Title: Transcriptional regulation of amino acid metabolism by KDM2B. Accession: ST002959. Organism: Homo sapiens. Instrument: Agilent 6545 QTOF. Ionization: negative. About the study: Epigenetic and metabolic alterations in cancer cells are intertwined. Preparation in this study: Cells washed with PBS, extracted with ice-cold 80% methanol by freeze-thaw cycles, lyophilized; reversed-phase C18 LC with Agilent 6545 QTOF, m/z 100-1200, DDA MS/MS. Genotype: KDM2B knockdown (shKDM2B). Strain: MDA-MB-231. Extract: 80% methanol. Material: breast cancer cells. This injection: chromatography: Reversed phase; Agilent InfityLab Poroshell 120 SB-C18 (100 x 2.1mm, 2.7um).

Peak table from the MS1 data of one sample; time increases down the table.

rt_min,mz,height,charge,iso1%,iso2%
13.35,287.1863,3.9e4,-,-,-
13.35,655.0238,3.7e4,-,-,-
13.37,187.1329,2.3e5,-,-,-
13.37,471.0080,1.2e5,-,-,-
13.37,481.0306,1.2e5,-,-,-
13.37,485.0253,1.0e5,-,-,-
13.37,463.0032,9.3e4,1,18,-
13.37,595.0220,8.0e4,-,-,-
13.37,581.0258,4.6e4,-,-,-
13.38,332.9983,1.0e5,-,-,-
13.38,311.0127,5.0e4,-,-,-
13.39,243.1603,2.0e5,1,17,-
13.39,323.0138,1.2e5,-,-,-
13.39,375.0069,9.8e4,-,-,-
13.39,329.1757,8.7e4,-,-,-
13.39,474.0084,3.9e4,-,-,-
13.40,266.1150,2.3e5,1,12,-
13.40,457.0308,8.7e4,1,20,-
13.40,227.1283,5.0e4,-,-,-
13.40,269.1392,4.1e4,-,-,-
13.40,452.0419,3.6e4,-,-,-
13.42,245.0017,5.4e4,-,-,-
13.42,498.2908,3.7e4,-,-,-
13.43,367.0011,8.4e4,-,-,-
13.44,577.0312,1.0e5,-,-,-
13.44,331.0463,8.1e4,-,-,-
13.44,393.0163,7.5e4,-,-,-
13.44,283.1915,6.4e4,-,-,-
13.45,458.9898,9.9e4,-,-,-
13.45,162.9815,5.1e4,-,-,-
13.46,477.0179,1.0e5,-,-,-
13.47,413.0048,1.0e5,-,-,-
13.47,377.0037,8.0e4,-,-,-
13.47,395.0135,7.7e4,-,-,-
13.47,201.1127,4.5e4,-,-,-
13.48,303.0563,8.6e4,-,-,-
13.48,287.1506,5.5e4,-,-,-
13.49,269.0025,4.6e4,-,-,-
13.50,396.9922,1.1e5,-,-,-
13.50,525.0179,6.8e4,-,-,-
13.51,239.1283,3.5e5,1,16,-
13.51,325.1484,1.2e5,1,22,-
13.51,213.1491,7.0e4,-,-,-
13.51,195.1380,4.3e4,-,-,-
13.51,310.9942,4.2e4,-,-,-
13.52,311.0127,3.9e4,-,-,-
13.53,315.1815,6.3e4,-,-,-
13.54,481.0306,1.1e5,1,24,-
13.54,273.1710,5.9e4,-,-,-
13.55,565.0126,1.2e5,-,-,-
13.55,475.0210,1.0e5,-,-,-
13.55,463.0022,9.3e4,-,-,-
13.55,615.0094,4.0e4,-,-,-
13.56,334.9939,1.0e5,-,-,-
13.56,331.0001,8.8e4,-,-,-
13.56,337.0287,7.9e4,-,-,-
13.56,324.9900,6.7e4,-,-,-
13.57,338.9886,1.0e5,-,-,-
13.57,429.0173,9.7e4,-,-,-
13.57,575.0158,6.3e4,-,-,-
13.57,317.1968,4.8e4,-,-,-
13.57,286.9955,3.8e4,-,-,-
13.59,243.1602,1.1e5,-,-,-
13.59,332.0420,1.1e5,-,-,-
13.59,375.0067,9.8e4,-,-,-
13.59,259.1916,4.7e4,-,-,-
13.60,485.1927,1.8e5,1,29,-
13.60,449.0240,1.5e5,1,22,-
13.60,377.0038,9.4e4,-,-,-
13.61,415.0021,1.1e5,-,-,-
13.61,525.0549,7.0e4,-,-,-
13.61,563.0336,6.7e4,-,-,-
13.61,603.0475,5.1e4,-,-,-
13.61,506.0147,4.2e4,-,-,-
13.61,520.0299,4.1e4,-,-,-
13.64,428.9984,9.2e4,-,-,-
13.64,277.1810,5.7e4,-,-,-
13.65,215.1648,2.0e5,1,13,-
13.65,313.1485,8.7e4,-,-,-
13.65,283.1915,8.2e4,-,-,-
13.65,299.1868,5.4e4,-,-,-
13.65,345.1478,4.3e4,-,-,-
13.65,287.2232,4.0e4,-,-,-
13.65,377.1585,3.8e4,-,-,-
13.65,653.0463,3.6e4,-,-,-
13.66,435.0073,1.6e5,-,-,-
13.66,467.0146,1.5e5,-,-,-
13.66,485.0053,1.3e5,-,-,-
13.66,355.1762,1.2e5,1,19,-
13.66,565.0505,1.1e5,-,-,-
13.66,563.0172,7.7e4,-,-,-
13.67,505.0106,2.3e5,-,-,-
13.67,323.0138,1.4e5,-,-,-
13.67,503.0155,1.1e5,-,-,-
13.67,270.1715,9.6e4,-,-,-
13.67,397.0109,9.3e4,-,-,-
13.67,394.9948,9.0e4,-,-,-
13.67,337.0093,8.4e4,-,-,-
13.67,331.0460,8.2e4,-,-,-
13.67,427.0016,7.5e4,-,-,-
13.67,573.0184,5.2e4,-,-,-
13.67,287.0124,4.2e4,-,-,-
13.67,538.0205,3.9e4,-,-,-
13.69,527.0143,9.3e4,-,-,-
13.69,329.2337,4.3e4,-,-,-
13.70,499.0207,1.2e5,1,22,-
13.70,543.0467,1.0e5,-,-,-
13.71,488.9988,8.5e4,-,-,-
13.71,641.0457,4.9e4,-,-,-
13.72,529.0312,1.4e5,-,-,-
13.72,547.0206,1.4e5,-,-,-
13.72,237.1493,1.1e5,-,-,-
13.72,429.0173,1.1e5,-,-,-
13.72,381.0167,7.9e4,-,-,-
13.72,194.0296,5.5e4,-,-,-
13.73,382.9953,8.5e4,-,-,-
13.73,267.0106,4.2e4,-,-,-
13.74,244.1377,1.3e5,-,-,-
13.74,447.0080,9.8e4,-,-,-
13.74,407.0139,8.0e4,-,-,-
13.76,201.0219,3.7e4,-,-,-
13.77,365.0234,6.9e4,-,-,-
13.78,375.0520,3.2e5,1,14,-
13.78,329.0468,1.0e5,-,-,-
13.79,354.9999,1.1e5,-,-,-
13.80,187.0425,5.4e4,-,-,-
13.80,330.0486,5.1e4,-,-,-
13.80,293.0455,3.7e4,-,-,-
13.81,267.1600,5.4e4,-,-,-
13.81,537.0178,2.1e5,-,-,-
13.81,380.9976,8.7e4,-,-,-
13.81,509.0242,8.4e4,-,-,-
13.81,394.9948,7.7e4,-,-,-
13.81,525.0549,7.0e4,1,29,-
13.83,513.0367,9.4e4,-,-,-
13.83,427.0204,6.7e4,-,-,-
13.83,285.2070,5.6e4,-,-,-
13.84,452.9986,1.2e5,1,14,-
13.84,294.9999,3.9e4,-,-,-
13.85,561.0362,1.2e5,1,22,-
13.85,355.0202,1.1e5,1,14,-
13.85,283.1915,1.1e5,1,18,-
13.85,316.9845,9.0e4,-,-,-
13.85,461.0233,7.8e4,-,-,-
13.85,392.9979,9.6e4,-,-,-
13.85,559.0401,7.7e4,-,-,-
13.85,575.0154,5.9e4,-,-,-
13.85,599.0361,5.3e4,-,-,-
13.87,517.0117,1.2e5,-,-,-
13.87,490.9947,1.2e5,-,-,-
13.87,431.0136,9.1e4,-,-,-
13.87,396.9918,9.1e4,-,-,-
13.87,539.0350,7.3e4,-,-,-
13.87,525.0175,7.3e4,-,-,-
13.87,567.0277,7.1e4,1,29,-
13.87,627.0268,6.5e4,-,-,-
13.87,613.0109,5.4e4,-,-,-
13.87,691.0428,4.3e4,-,-,-
13.89,314.9885,3.9e4,-,-,-
13.89,146.0109,3.7e4,-,-,-
13.91,360.9909,1.1e5,-,-,-
13.91,339.0073,5.9e4,-,-,-
13.92,518.1789,9.8e4,1,32,-
13.92,163.0387,6.0e4,-,-,-
13.92,511.0208,9.3e4,-,-,-
13.92,375.0067,7.5e4,-,-,-
13.92,162.9815,6.0e4,-,-,-
13.92,575.0542,5.2e4,-,-,-
13.92,639.0296,4.7e4,-,-,-
13.94,313.1486,2.3e5,1,18,-
13.94,513.0369,1.0e5,1,18,-
13.94,301.2022,4.6e4,-,-,-
13.96,187.1330,1.2e5,-,-,-
13.97,419.0137,9.9e4,-,-,-
13.97,545.0420,9.0e4,-,-,-
13.97,383.0142,8.0e4,-,-,-
13.97,645.0182,5.1e4,-,-,-
13.97,323.1250,4.1e4,-,-,-
13.98,521.0048,9.0e4,1,14,-
13.98,427.0017,7.2e4,-,-,-
13.98,312.9911,4.1e4,-,-,-
13.99,327.1640,1.8e5,-,-,-
13.99,162.0187,1.2e5,-,-,-
13.99,336.1458,5.1e4,-,-,-
14.00,287.2232,1.6e5,1,19,-
14.00,355.0000,1.2e5,-,-,-
14.00,493.0112,1.0e5,-,-,-
14.00,428.9984,8.1e4,-,-,-
14.00,329.0036,5.5e4,-,-,-
14.01,481.0306,1.1e5,-,-,-
14.01,257.1759,8.2e4,-,-,-
14.01,314.9880,5.6e4,-,-,-
14.01,161.0444,5.3e4,-,-,-
14.01,293.0689,3.7e4,-,-,-
14.02,533.0415,1.7e5,-,-,-
14.02,583.0412,1.6e5,-,-,-
14.02,461.0047,9.6e4,-,-,-
14.02,567.0270,7.7e4,-,-,-
14.02,295.1553,5.3e4,-,-,-
14.04,671.0354,4.2e4,-,-,-
